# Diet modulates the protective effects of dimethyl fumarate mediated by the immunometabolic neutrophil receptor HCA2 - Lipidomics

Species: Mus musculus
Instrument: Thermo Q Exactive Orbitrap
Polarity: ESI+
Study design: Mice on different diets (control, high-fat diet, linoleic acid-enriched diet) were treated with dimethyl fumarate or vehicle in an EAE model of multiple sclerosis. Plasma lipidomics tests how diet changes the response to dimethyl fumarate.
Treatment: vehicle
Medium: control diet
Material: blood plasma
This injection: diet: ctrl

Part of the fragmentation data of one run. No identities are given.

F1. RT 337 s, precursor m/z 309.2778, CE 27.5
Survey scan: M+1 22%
m/z 309.2812: 100 | m/z 304.9305: 25 | m/z 97.0948: 25 | m/z 91.9540: 94 | m/z 91.9476: 58

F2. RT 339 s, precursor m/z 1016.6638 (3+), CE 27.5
m/z 601.4900: 2 | m/z 327.2018: 3 | m/z 310.4845: 2 | m/z 310.2819: 14 | m/z 309.2796: 100 |
m/z 308.2681: 4 | m/z 307.2637: 23 | m/z 289.2535: 3 | m/z 283.1766: 3 | m/z 239.1482: 3

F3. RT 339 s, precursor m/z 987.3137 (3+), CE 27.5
m/z 2959.8125: 3 | m/z 327.2036: 4 | m/z 310.2823: 16 | m/z 309.2795: 100 | m/z 308.2674: 6 |
m/z 307.2641: 25 | m/z 283.1767: 5 | m/z 243.1239: 2 | m/z 239.1493: 3 | m/z 221.1390: 3

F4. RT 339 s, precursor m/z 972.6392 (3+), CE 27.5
m/z 419.2295: 2 | m/z 335.2954: 3 | m/z 327.2029: 3 | m/z 310.2829: 17 | m/z 309.2795: 100 |
m/z 308.2681: 4 | m/z 307.2641: 28 | m/z 287.1517: 3 | m/z 283.1765: 4 | m/z 239.1491: 3

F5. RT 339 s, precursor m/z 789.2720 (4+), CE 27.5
m/z 415.2570: 2 | m/z 371.2258: 2 | m/z 327.2037: 3 | m/z 310.2827: 15 | m/z 309.2795: 100 |
m/z 307.2648: 6 | m/z 283.2648: 6 | m/z 283.1767: 3 | m/z 239.1494: 3 | m/z 221.1389: 2

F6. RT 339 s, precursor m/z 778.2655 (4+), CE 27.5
m/z 371.2312: 2 | m/z 331.1752: 3 | m/z 310.2826: 15 | m/z 309.2795: 100 | m/z 308.2686: 3 |
m/z 307.2650: 8 | m/z 287.1502: 3 | m/z 283.2642: 6 | m/z 283.1754: 5 | m/z 239.1508: 3

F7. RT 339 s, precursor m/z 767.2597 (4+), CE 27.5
m/z 2538.3867: 3 | m/z 2312.1733: 3 | m/z 1407.7155: 3 | m/z 419.2321: 3 | m/z 310.2831: 16 |
m/z 309.2796: 100 | m/z 307.2647: 10 | m/z 287.1509: 3 | m/z 283.2639: 7 | m/z 283.1762: 4

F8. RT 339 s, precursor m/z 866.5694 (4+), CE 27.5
m/z 2691.6707: 2 | m/z 459.2835: 2 | m/z 415.2545: 3 | m/z 371.2296: 3 | m/z 310.2834: 19 |
m/z 309.2796: 100 | m/z 287.1499: 2 | m/z 283.2644: 2 | m/z 283.1761: 2 | m/z 239.1493: 2

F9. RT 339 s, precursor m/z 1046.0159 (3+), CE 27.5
m/z 3133.5393: 5 | m/z 2928.0613: 5 | m/z 1528.2169: 5 | m/z 1238.3219: 4 | m/z 1101.2303: 4 |
m/z 1065.9702: 4 | m/z 685.8538: 4 | m/z 310.2820: 14 | m/z 309.2797: 100 | m/z 307.2647: 15

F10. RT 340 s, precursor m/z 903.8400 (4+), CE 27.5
m/z 3284.6995: 5 | m/z 2705.5757: 4 | m/z 1499.9690: 4 | m/z 525.9843: 3 | m/z 415.2568: 3 |
m/z 327.2021: 6 | m/z 310.2837: 16 | m/z 309.3154: 6 | m/z 309.2798: 100 | m/z 283.2642: 8

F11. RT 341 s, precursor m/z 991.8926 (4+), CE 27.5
m/z 2568.0776: 5 | m/z 2225.9534: 4 | m/z 459.2834: 4 | m/z 371.2323: 6 | m/z 327.2028: 4 |
m/z 311.2841: 4 | m/z 310.2833: 20 | m/z 309.2795: 100 | m/z 307.2641: 4 | m/z 283.1770: 5

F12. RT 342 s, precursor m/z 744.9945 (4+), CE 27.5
m/z 1679.7557: 7 | m/z 1445.1263: 6 | m/z 846.7736: 5 | m/z 719.9542: 5 | m/z 513.7209: 5 |
m/z 310.2837: 16 | m/z 309.2799: 100 | m/z 307.2647: 16 | m/z 283.2633: 10 | m/z 239.1486: 6

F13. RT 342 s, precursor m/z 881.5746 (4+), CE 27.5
m/z 3347.3630: 6 | m/z 1496.3663: 5 | m/z 554.6014: 5 | m/z 327.2022: 6 | m/z 310.2830: 20 |
m/z 309.3145: 6 | m/z 309.2797: 100 | m/z 307.2647: 5 | m/z 283.2657: 14 | m/z 283.1777: 5

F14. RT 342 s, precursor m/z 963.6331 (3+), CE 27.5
m/z 2116.2974: 9 | m/z 1649.4904: 9 | m/z 992.1059: 8 | m/z 956.7601: 7 | m/z 310.2828: 14 |
m/z 309.2794: 100 | m/z 307.2645: 12 | m/z 284.2653: 7 | m/z 283.2642: 37 | m/z 281.2487: 13

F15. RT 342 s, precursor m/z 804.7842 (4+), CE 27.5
m/z 2528.7363: 7 | m/z 1973.1895: 8 | m/z 1615.3114: 7 | m/z 953.4430: 7 | m/z 507.4250: 7 |
m/z 310.2837: 16 | m/z 309.3137: 5 | m/z 309.2794: 100 | m/z 307.2639: 5 | m/z 283.2640: 45

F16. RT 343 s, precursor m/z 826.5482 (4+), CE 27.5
m/z 1948.8054: 5 | m/z 1674.1257: 5 | m/z 507.8335: 5 | m/z 323.2576: 4 | m/z 310.2831: 20 |
m/z 309.2794: 100 | m/z 307.2633: 6 | m/z 283.2643: 22 | m/z 283.1766: 4 | m/z 281.2483: 7

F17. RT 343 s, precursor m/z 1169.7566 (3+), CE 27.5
m/z 310.2838: 25 | m/z 309.2791: 100 | m/z 296.1936: 10

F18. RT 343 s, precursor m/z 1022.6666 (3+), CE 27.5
m/z 1714.9858: 13 | m/z 1002.2023: 11 | m/z 941.8690: 11 | m/z 647.9034: 14 | m/z 310.2832: 27 |
m/z 309.2791: 100 | m/z 307.2642: 10 | m/z 283.2639: 39

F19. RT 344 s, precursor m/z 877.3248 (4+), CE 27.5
m/z 3280.2373: 2 | m/z 1890.4935: 2 | m/z 809.5181: 4 | m/z 459.2844: 3 | m/z 371.2287: 3 |
m/z 327.2021: 6 | m/z 310.2828: 15 | m/z 309.2796: 100 | m/z 283.2637: 3 | m/z 283.1753: 2

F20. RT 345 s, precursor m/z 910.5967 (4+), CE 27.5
m/z 3364.1929: 4 | m/z 1445.7015: 3 | m/z 782.5038: 4 | m/z 613.3381: 2 | m/z 371.2312: 3 |
m/z 353.3095: 3 | m/z 327.2024: 6 | m/z 310.2832: 20 | m/z 309.2797: 100 | m/z 297.6461: 3

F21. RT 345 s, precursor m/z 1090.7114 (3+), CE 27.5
m/z 2406.8289: 6 | m/z 1596.4459: 5 | m/z 1595.9082: 6 | m/z 797.8583: 5 | m/z 664.4661: 4 |
m/z 507.7454: 8 | m/z 448.8682: 5 | m/z 371.2275: 4 | m/z 310.2834: 14 | m/z 309.2797: 100

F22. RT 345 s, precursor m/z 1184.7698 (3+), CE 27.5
m/z 803.3636: 12 | m/z 722.0947: 12 | m/z 364.1408: 11 | m/z 310.2830: 20 | m/z 309.2797: 100

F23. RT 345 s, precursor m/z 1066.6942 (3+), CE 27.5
m/z 2188.7236: 13 | m/z 2103.3972: 13 | m/z 1139.1700: 12 | m/z 675.2170: 15 | m/z 588.1048: 11 |
m/z 507.7746: 13 | m/z 310.2830: 17 | m/z 309.2802: 100 | m/z 283.2649: 18 | m/z 222.7859: 9

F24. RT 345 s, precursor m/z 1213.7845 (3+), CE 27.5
m/z 1918.5378: 14 | m/z 1705.5875: 16 | m/z 1087.4523: 13 | m/z 941.3457: 14 | m/z 789.1258: 13 |
m/z 596.8936: 12 | m/z 423.2748: 10 | m/z 397.2386: 11 | m/z 310.2827: 10 | m/z 309.2801: 100

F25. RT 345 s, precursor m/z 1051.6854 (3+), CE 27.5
m/z 2576.4441: 12 | m/z 1391.0334: 14 | m/z 1327.8348: 11 | m/z 1293.7104: 11 | m/z 327.2039: 9 |
m/z 316.1477: 9 | m/z 310.2829: 16 | m/z 309.2799: 100 | m/z 307.2641: 10 | m/z 283.2636: 20

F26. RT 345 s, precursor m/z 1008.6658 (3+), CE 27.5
m/z 1105.1887: 10 | m/z 526.3649: 8 | m/z 413.2241: 10 | m/z 371.2248: 7 | m/z 310.2840: 18 |
m/z 309.2797: 100 | m/z 284.2661: 17 | m/z 283.2637: 58 | m/z 264.1495: 7 | m/z 236.5051: 7

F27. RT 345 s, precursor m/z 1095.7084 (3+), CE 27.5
m/z 2145.4297: 16 | m/z 461.2267: 10 | m/z 440.9416: 10 | m/z 338.4781: 11 | m/z 320.1288: 9 |
m/z 310.2827: 14 | m/z 309.2805: 100 | m/z 300.0054: 10

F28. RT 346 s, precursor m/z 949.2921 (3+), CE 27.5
m/z 2429.0071: 9 | m/z 1530.5724: 9 | m/z 1260.8783: 9 | m/z 638.8397: 9 | m/z 310.2843: 30 |
m/z 309.2797: 100 | m/z 307.2639: 13 | m/z 284.2685: 9 | m/z 283.2637: 54 | m/z 281.2480: 15

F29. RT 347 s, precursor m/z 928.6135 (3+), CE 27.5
m/z 371.2307: 3 | m/z 327.2026: 5 | m/z 310.2833: 18 | m/z 309.2796: 100 | m/z 308.2658: 7 |
m/z 307.2970: 3 | m/z 307.2641: 25 | m/z 287.1492: 3 | m/z 283.1758: 5 | m/z 221.1393: 2

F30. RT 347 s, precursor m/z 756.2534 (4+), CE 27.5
m/z 1208.4934: 3 | m/z 1026.9025: 3 | m/z 371.2261: 4 | m/z 327.2032: 5 | m/z 310.2826: 19 |
m/z 309.2797: 100 | m/z 307.2646: 9 | m/z 287.1517: 3 | m/z 283.2646: 8 | m/z 239.1491: 3

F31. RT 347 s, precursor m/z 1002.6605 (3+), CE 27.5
m/z 507.2818: 2 | m/z 371.2276: 2 | m/z 327.2024: 3 | m/z 311.2885: 2 | m/z 310.2832: 21 |
m/z 309.2797: 100 | m/z 307.2636: 9 | m/z 287.1500: 2 | m/z 283.1751: 2 | m/z 239.1490: 2

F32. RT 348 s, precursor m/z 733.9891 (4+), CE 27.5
m/z 2648.5144: 10 | m/z 2091.2053: 10 | m/z 1514.5123: 11 | m/z 844.3908: 8 | m/z 754.2773: 9 |
m/z 713.0342: 8 | m/z 530.7751: 9 | m/z 375.2042: 8 | m/z 310.2835: 18 | m/z 309.2794: 100

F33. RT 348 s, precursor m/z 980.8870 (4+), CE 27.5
m/z 2353.0723: 5 | m/z 1392.2197: 5 | m/z 1361.6816: 5 | m/z 327.2019: 5 | m/z 310.2831: 17 |
m/z 309.2796: 100 | m/z 307.2639: 7 | m/z 284.2668: 5 | m/z 283.2644: 10 | m/z 283.1760: 7

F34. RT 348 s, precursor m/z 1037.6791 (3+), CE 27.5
m/z 2477.1704: 12 | m/z 1589.6289: 10 | m/z 693.7349: 8 | m/z 400.2113: 8 | m/z 360.3253: 7 |
m/z 310.2846: 19 | m/z 309.2792: 100 | m/z 286.3164: 5 | m/z 283.2633: 44

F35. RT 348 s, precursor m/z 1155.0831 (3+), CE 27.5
m/z 2972.8242: 11 | m/z 1004.9688: 9 | m/z 507.4127: 9 | m/z 486.3833: 8 | m/z 479.8889: 10 |
m/z 447.3141: 8 | m/z 371.2294: 9 | m/z 313.9623: 8 | m/z 310.2832: 24 | m/z 309.2798: 100

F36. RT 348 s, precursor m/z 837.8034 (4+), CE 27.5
m/z 3306.0784: 7 | m/z 2213.6309: 7 | m/z 2023.3450: 8 | m/z 1915.5470: 8 | m/z 1447.0103: 7 |
m/z 310.2838: 18 | m/z 309.2794: 100 | m/z 284.2685: 9 | m/z 283.2640: 42 | m/z 283.1755: 8

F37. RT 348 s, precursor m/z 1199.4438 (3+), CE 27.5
m/z 853.6057: 11 | m/z 798.0590: 12 | m/z 785.1035: 11 | m/z 448.6342: 11 | m/z 397.2606: 9 |
m/z 310.2849: 30 | m/z 309.2794: 100

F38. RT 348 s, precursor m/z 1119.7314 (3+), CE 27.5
m/z 2610.3215: 10 | m/z 1597.6815: 9 | m/z 422.5723: 6 | m/z 399.0922: 6 | m/z 376.6304: 6 |
m/z 310.2848: 15 | m/z 309.2803: 100 | m/z 268.8744: 5

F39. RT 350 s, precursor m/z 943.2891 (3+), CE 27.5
m/z 371.2289: 2 | m/z 327.2024: 4 | m/z 310.2829: 17 | m/z 309.2795: 100 | m/z 308.2686: 4 |
m/z 307.2639: 20 | m/z 287.1506: 3 | m/z 283.1760: 4 | m/z 239.1497: 4 | m/z 199.0970: 3

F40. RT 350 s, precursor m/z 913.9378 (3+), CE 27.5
m/z 375.2057: 3 | m/z 351.2912: 2 | m/z 331.1777: 2 | m/z 327.2018: 3 | m/z 310.2824: 14 |
m/z 309.2796: 100 | m/z 308.2682: 4 | m/z 307.2640: 19 | m/z 283.1769: 4 | m/z 265.2537: 2

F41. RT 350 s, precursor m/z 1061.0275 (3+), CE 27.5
m/z 2535.3970: 2 | m/z 1079.5364: 2 | m/z 628.9742: 2 | m/z 371.2284: 3 | m/z 335.2950: 2 |
m/z 327.2026: 2 | m/z 310.2837: 12 | m/z 309.2797: 100 | m/z 283.1749: 3 | m/z 221.1397: 2

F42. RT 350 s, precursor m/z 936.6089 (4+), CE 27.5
m/z 1822.2295: 4 | m/z 808.2542: 4 | m/z 415.2583: 4 | m/z 371.2291: 5 | m/z 327.2016: 5 |
m/z 310.2833: 16 | m/z 309.2796: 100 | m/z 307.2636: 5 | m/z 283.2638: 8 | m/z 283.1758: 4

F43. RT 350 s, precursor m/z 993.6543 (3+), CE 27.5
m/z 2873.4221: 10 | m/z 1392.5398: 6 | m/z 1152.4120: 7 | m/z 1059.4733: 7 | m/z 993.6497: 6 |
m/z 310.2841: 20 | m/z 309.2797: 100 | m/z 284.2664: 10 | m/z 283.2640: 69 | m/z 239.1498: 7

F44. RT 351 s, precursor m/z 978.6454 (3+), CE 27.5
m/z 464.2222: 8 | m/z 463.2549: 8 | m/z 394.3211: 9 | m/z 360.2101: 9 | m/z 357.6519: 7 |
m/z 310.2837: 16 | m/z 309.2800: 100 | m/z 307.2642: 11 | m/z 283.2641: 66 | m/z 223.7997: 6

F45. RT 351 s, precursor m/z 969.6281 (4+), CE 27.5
m/z 2352.3064: 8 | m/z 1486.1030: 7 | m/z 648.4460: 6 | m/z 588.6522: 6 | m/z 428.3002: 6 |
m/z 419.2278: 8 | m/z 415.2528: 6 | m/z 311.2930: 6 | m/z 310.2836: 27 | m/z 309.2798: 100

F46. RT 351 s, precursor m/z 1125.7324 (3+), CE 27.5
m/z 2991.8965: 16 | m/z 2990.7507: 16 | m/z 2080.2722: 15 | m/z 1974.7460: 19 | m/z 1776.5336: 13 |
m/z 859.1840: 13 | m/z 541.3215: 11 | m/z 333.1551: 9 | m/z 310.2824: 20 | m/z 309.2800: 100

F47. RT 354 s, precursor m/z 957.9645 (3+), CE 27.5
m/z 419.2295: 3 | m/z 371.2309: 2 | m/z 331.1757: 2 | m/z 327.2033: 4 | m/z 310.2829: 13 |
m/z 309.2796: 100 | m/z 308.2676: 3 | m/z 307.2644: 15 | m/z 283.1761: 3 | m/z 239.1493: 3

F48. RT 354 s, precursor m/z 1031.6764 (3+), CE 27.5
m/z 507.2826: 2 | m/z 463.2574: 2 | m/z 353.3069: 2 | m/z 327.2024: 2 | m/z 310.2833: 18 |
m/z 309.2796: 100 | m/z 307.2639: 1 | m/z 283.1761: 2 | m/z 239.1499: 2 | m/z 221.1382: 2

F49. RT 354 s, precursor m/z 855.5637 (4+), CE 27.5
m/z 371.2287: 3 | m/z 331.1767: 2 | m/z 327.2022: 3 | m/z 311.2891: 3 | m/z 310.2831: 20 |
m/z 309.2796: 100 | m/z 307.2648: 3 | m/z 283.2641: 4 | m/z 283.1759: 3 | m/z 239.1495: 3

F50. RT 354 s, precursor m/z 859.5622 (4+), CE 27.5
m/z 1235.2500: 7 | m/z 855.0064: 5 | m/z 673.8774: 5 | m/z 556.6234: 5 | m/z 547.3415: 6 |
m/z 313.5606: 4 | m/z 310.2830: 18 | m/z 309.2796: 100 | m/z 283.2639: 13 | m/z 254.0640: 4

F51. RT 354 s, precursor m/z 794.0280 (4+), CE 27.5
m/z 1232.1287: 8 | m/z 898.6325: 7 | m/z 826.5576: 8 | m/z 715.3032: 7 | m/z 519.5812: 6 |
m/z 310.2829: 24 | m/z 309.2794: 100 | m/z 284.2677: 12 | m/z 283.2637: 61 | m/z 283.1736: 6

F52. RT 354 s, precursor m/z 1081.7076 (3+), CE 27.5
m/z 1097.5627: 8 | m/z 805.1757: 10 | m/z 573.2836: 8 | m/z 424.7326: 7 | m/z 310.2845: 22 |
m/z 309.2793: 100 | m/z 283.2641: 17

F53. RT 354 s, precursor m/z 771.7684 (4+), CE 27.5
m/z 3031.1274: 11 | m/z 2950.1282: 12 | m/z 1930.8881: 10 | m/z 641.2547: 10 | m/z 533.2690: 7 |
m/z 329.2448: 7 | m/z 327.1979: 8 | m/z 310.2822: 17 | m/z 309.2795: 100 | m/z 283.2646: 62

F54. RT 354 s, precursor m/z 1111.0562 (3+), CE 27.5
m/z 783.6421: 8 | m/z 327.2011: 12 | m/z 310.2840: 19 | m/z 309.2796: 100 | m/z 307.2645: 10 |
m/z 292.6226: 6 | m/z 283.2651: 7 | m/z 283.1767: 7 | m/z 261.8677: 5 | m/z 249.1730: 5

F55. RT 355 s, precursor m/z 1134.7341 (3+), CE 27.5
m/z 2363.9065: 12 | m/z 2095.7539: 11 | m/z 1783.1560: 12 | m/z 1379.3187: 11 | m/z 643.9792: 9 |
m/z 576.7203: 9 | m/z 310.2815: 11 | m/z 309.2797: 100 | m/z 248.2055: 6

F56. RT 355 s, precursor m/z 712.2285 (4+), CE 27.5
m/z 2564.2168: 18 | m/z 503.9566: 14 | m/z 455.1327: 13 | m/z 353.1388: 13 | m/z 351.7518: 13 |
m/z 310.2842: 19 | m/z 309.2795: 100 | m/z 307.2625: 21 | m/z 236.2628: 14 | m/z 196.6113: 12

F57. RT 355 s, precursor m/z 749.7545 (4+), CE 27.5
m/z 2544.6152: 15 | m/z 2412.7246: 18 | m/z 882.9175: 13 | m/z 799.5912: 12 | m/z 310.2831: 22 |
m/z 309.2800: 100 | m/z 283.2636: 58 | m/z 271.4872: 8 | m/z 263.8884: 8 | m/z 210.6219: 9

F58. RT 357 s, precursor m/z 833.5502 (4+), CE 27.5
m/z 459.2804: 2 | m/z 415.2580: 2 | m/z 371.2276: 2 | m/z 327.2029: 2 | m/z 310.2831: 17 |
m/z 309.2797: 100 | m/z 283.2639: 3 | m/z 283.1754: 3 | m/z 265.2542: 2 | m/z 239.1494: 2

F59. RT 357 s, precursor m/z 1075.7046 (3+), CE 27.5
m/z 2353.9539: 3 | m/z 419.2287: 3 | m/z 395.8167: 2 | m/z 371.2282: 3 | m/z 310.2824: 13 |
m/z 309.2797: 100 | m/z 283.1760: 3 | m/z 221.1396: 2

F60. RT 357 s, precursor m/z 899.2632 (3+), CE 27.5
m/z 463.2567: 3 | m/z 327.2030: 3 | m/z 310.2829: 15 | m/z 309.2796: 100 | m/z 308.2669: 3 |
m/z 307.2642: 15 | m/z 287.1499: 3 | m/z 283.2636: 3 | m/z 283.1762: 3 | m/z 239.1498: 3
